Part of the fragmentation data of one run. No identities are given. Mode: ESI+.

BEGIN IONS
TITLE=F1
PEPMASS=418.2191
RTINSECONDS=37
119.0864 43
120.0898 37
121.0937 12
135.0819 4
136.0847 4
201.1130 7
215.1300 3
229.1421 4
269.1797 3
287.1861 8
383.1490 3
383.2074 4
401.2165 79
418.2215 100
END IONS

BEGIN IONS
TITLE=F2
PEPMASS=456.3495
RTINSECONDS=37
59.0526 5
89.0618 5
101.0958 4
133.0865 4
145.1217 5
147.1037 3
159.1377 12
177.1124 2
189.1490 3
203.1650 5
217.1793 4
261.2084 2
305.2339 3
385.3082 3
403.3220 7
421.3280 7
439.3296 56
447.8261 10
456.3531 100
END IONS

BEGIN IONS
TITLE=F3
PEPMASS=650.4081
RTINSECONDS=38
119.0849 3
203.1409 1
219.1742 42
236.1325 2
236.1654 2
236.1975 2
343.2568 1
415.2124 20
432.2329 8
437.1914 5
438.2056 2
453.1766 2
454.1697 4
615.3980 2
650.4042 100
END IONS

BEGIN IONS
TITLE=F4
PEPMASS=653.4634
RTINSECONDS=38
59.0542 1
89.0620 3
133.0855 3
145.1238 2
147.1006 1
159.1369 3
177.1100 2
191.1261 2
203.1649 2
205.1458 2
209.1412 1
238.1662 1
239.2119 1
263.1807 1
415.2188 2
437.1918 9
453.1649 7
591.2840 2
644.9516 6
645.4498 2
651.2888 1
653.4611 100
END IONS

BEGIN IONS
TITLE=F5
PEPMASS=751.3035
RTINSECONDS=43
337.1049 17
437.1944 100
453.1687 10
751.3101 16
END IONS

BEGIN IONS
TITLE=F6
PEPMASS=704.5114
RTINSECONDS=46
59.0537 1
89.0631 1
133.0859 1
145.1241 1
147.1010 1
159.1395 2
173.1543 1
177.1142 1
189.1541 1
191.1276 1
203.1645 1
217.1814 1
290.2703 10
407.2989 1
415.2172 3
432.2404 1
437.1935 1
687.4362 1
687.4939 3
695.9808 1
696.4717 1
704.5107 100
END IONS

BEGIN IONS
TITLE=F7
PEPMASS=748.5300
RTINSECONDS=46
133.0876 1
145.1224 1
159.1411 1
177.1113 1
229.1443 2
257.1744 2
315.2197 1
415.2131 1
427.2705 1
453.1687 1
454.1782 1
457.2794 4
485.3150 2
513.3427 3
543.3535 2
616.1800 1
655.3986 2
713.4484 28
731.4584 5
731.5174 2
740.0092 2
748.5267 100
END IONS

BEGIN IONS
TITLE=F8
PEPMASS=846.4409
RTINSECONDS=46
119.0869 11
135.0816 4
281.1403 10
415.2119 100
432.2392 27
846.4431 11
END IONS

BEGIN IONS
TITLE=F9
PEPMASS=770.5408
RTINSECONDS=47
283.1696 21
339.2322 100
415.2128 8
770.5316 38
END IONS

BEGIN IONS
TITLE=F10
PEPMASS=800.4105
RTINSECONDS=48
119.0866 9
281.1377 7
313.1190 10
369.1827 56
386.2100 28
415.2118 100
432.2385 27
800.4164 25
END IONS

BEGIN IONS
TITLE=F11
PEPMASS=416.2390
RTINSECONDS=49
107.0872 4
119.0868 100
120.0900 61
133.0654 5
135.0815 14
136.0849 10
281.1406 4
282.1426 5
343.1320 11
399.1956 15
END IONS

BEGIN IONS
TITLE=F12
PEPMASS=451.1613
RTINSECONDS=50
119.0841 2
119.0902 1
120.0906 2
135.0182 1
165.0292 4
175.0177 5
227.0445 2
231.0822 3
275.0682 4
313.1211 4
321.0318 1
331.1317 22
339.0383 2
339.0540 2
369.1861 1
377.0894 5
387.1911 10
391.1718 2
395.1038 24
433.1534 9
434.1801 8
451.1626 100
END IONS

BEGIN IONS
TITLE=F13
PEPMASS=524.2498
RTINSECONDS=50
331.1313 14
377.0930 6
387.1953 9
395.1034 21
433.1565 8
451.1659 100
507.2297 6
524.2571 16
END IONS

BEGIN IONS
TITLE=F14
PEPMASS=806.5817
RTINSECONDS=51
133.0875 1
145.1237 1
147.1037 1
159.1382 1
177.1136 1
217.1782 1
391.1909 2
392.1992 2
392.2758 1
407.1770 1
437.1945 11
438.1979 14
709.4465 1
789.5633 1
798.0595 1
806.5780 100
END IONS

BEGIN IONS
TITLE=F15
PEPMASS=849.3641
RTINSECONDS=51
415.2109 6
416.2167 10
417.2186 10
418.2210 5
433.2442 4
434.2448 5
435.1613 100
435.2498 4
437.1946 33
453.1693 8
849.3753 20
END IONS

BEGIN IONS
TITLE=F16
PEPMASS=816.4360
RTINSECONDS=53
119.0863 5
133.0659 6
251.1270 24
281.1390 3
385.2002 17
402.2272 13
415.2115 50
432.2387 19
474.2841 3
616.1729 100
617.1700 4
816.4311 15
END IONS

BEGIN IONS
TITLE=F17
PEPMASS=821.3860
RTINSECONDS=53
407.1846 77
437.1940 100
453.1681 19
821.3870 49
END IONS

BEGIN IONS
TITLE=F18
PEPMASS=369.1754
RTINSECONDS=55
83.0479 5
83.0529 8
97.0643 5
133.0669 47
145.1033 23
155.0828 6
159.1130 5
173.0957 78
175.0171 9
183.1165 9
194.0673 5
219.0997 37
219.1340 9
227.0492 11
257.0573 18
277.0844 6
278.0820 8
313.1254 100
337.2068 6
351.2321 16
352.1732 5
369.1809 96
END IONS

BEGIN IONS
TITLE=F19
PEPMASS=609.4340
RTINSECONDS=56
59.0520 2
89.0607 2
115.1127 1
133.0863 1
147.1031 2
159.1398 3
249.1716 1
316.2220 2
317.2218 2
318.2247 1
407.1842 1
430.2920 1
437.1927 3
487.3136 2
488.3260 2
515.3433 2
516.3532 4
572.3868 4
574.3932 36
592.4014 1
600.9250 7
609.4359 100
END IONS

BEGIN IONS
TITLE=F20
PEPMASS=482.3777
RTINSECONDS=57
100.1177 6
209.1475 5
231.1744 5
267.2145 6
279.2318 19
331.2653 8
333.2503 6
369.3049 5
375.2995 5
383.3307 8
387.3244 11
401.3429 19
402.2723 5
405.3323 5
411.3256 31
419.3367 6
419.3545 4
422.2213 4
429.3370 61
447.3486 100
465.3596 98
482.3770 76
END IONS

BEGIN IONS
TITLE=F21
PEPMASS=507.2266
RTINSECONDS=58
111.0942 11
123.1197 7
125.0954 5
227.1219 9
331.1258 6
331.1344 8
335.1280 11
337.2293 26
339.2554 32
365.1281 6
365.1443 6
373.2857 12
377.0899 3
387.0241 3
395.1001 22
425.3629 6
447.1378 7
451.1674 100
472.3193 10
507.2192 88
END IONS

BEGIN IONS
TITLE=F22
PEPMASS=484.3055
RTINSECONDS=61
88.1134 24
100.1126 7
133.0854 7
173.1546 3
263.1274 4
273.2455 4
277.2177 3
289.2155 4
327.2009 10
331.2634 6
371.3314 4
385.3505 6
389.3376 14
395.3377 4
397.2045 5
403.3563 34
413.3411 44
421.3658 8
431.3505 66
449.3618 55
467.3658 100
484.3023 52
END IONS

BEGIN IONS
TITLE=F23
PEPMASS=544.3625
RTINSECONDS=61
88.0746 1
88.1135 24
115.1108 1
119.0834 2
184.0706 2
230.2546 1
261.1145 1
315.2358 1
425.1094 1
438.2039 1
439.2503 2
457.2753 1
457.3001 2
484.1271 3
526.2971 1
527.3188 1
527.3662 1
527.3869 1
535.3829 1
535.8776 3
542.6279 1
544.3643 100
END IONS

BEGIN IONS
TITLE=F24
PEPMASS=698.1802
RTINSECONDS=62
521.1395 13
594.1691 21
638.1577 100
656.1660 7
698.1788 43
END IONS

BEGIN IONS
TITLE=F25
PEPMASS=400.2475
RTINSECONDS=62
88.0768 9
88.1134 100
119.0844 6
133.0650 38
159.1169 12
169.0990 4
187.1119 22
233.1176 39
337.1796 7
383.1862 10
400.2505 37
END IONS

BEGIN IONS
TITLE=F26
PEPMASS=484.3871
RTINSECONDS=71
88.1119 24
89.0621 6
133.0848 4
189.1590 4
229.2183 5
245.2274 4
263.2340 7
279.2339 4
281.2491 4
327.2013 7
385.3447 3
389.3401 9
395.3333 4
397.1990 6
403.3578 23
413.3423 23
421.3661 11
431.3507 45
449.3624 45
467.3708 100
475.8579 4
484.3844 92
END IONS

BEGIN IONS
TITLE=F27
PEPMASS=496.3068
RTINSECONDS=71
83.0880 3
100.1133 100
104.1070 3
119.0840 15
177.1089 4
184.0730 20
185.0757 13
186.0787 8
197.1864 4
263.1278 18
283.1738 8
397.2055 45
399.3092 7
443.3651 6
455.1189 3
461.3654 17
478.3239 17
478.4202 5
479.2016 11
479.3611 6
479.3831 12
479.4272 3
END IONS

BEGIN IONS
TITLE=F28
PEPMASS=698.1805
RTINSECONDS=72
521.1399 14
594.1680 20
638.1579 100
656.1642 9
698.1795 48
END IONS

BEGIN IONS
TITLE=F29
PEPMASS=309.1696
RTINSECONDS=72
59.0617 11
99.0455 8
105.0672 11
131.0856 12
133.0651 100
143.0859 5
143.1489 13
151.0970 12
152.0982 9
159.0791 5
159.1186 16
161.0989 5
187.1167 7
195.1269 8
208.1027 12
222.1299 6
231.1018 64
249.1157 58
267.1466 16
277.1807 14
292.2221 9
292.2583 21
END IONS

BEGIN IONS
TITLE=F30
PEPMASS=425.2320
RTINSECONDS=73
85.0299 30
99.0474 7
105.0667 5
133.0648 100
137.1331 5
141.0888 7
159.1159 10
177.1267 11
187.1116 12
193.1171 6
231.0968 6
233.1127 14
239.1496 8
240.1572 13
249.1204 5
291.1602 86
307.2242 7
338.1717 6
365.1507 6
390.2987 6
408.3304 18
END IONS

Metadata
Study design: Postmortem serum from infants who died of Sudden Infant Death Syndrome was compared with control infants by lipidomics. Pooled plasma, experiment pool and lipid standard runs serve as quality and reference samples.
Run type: pooled QC
Method: positive mode
Title: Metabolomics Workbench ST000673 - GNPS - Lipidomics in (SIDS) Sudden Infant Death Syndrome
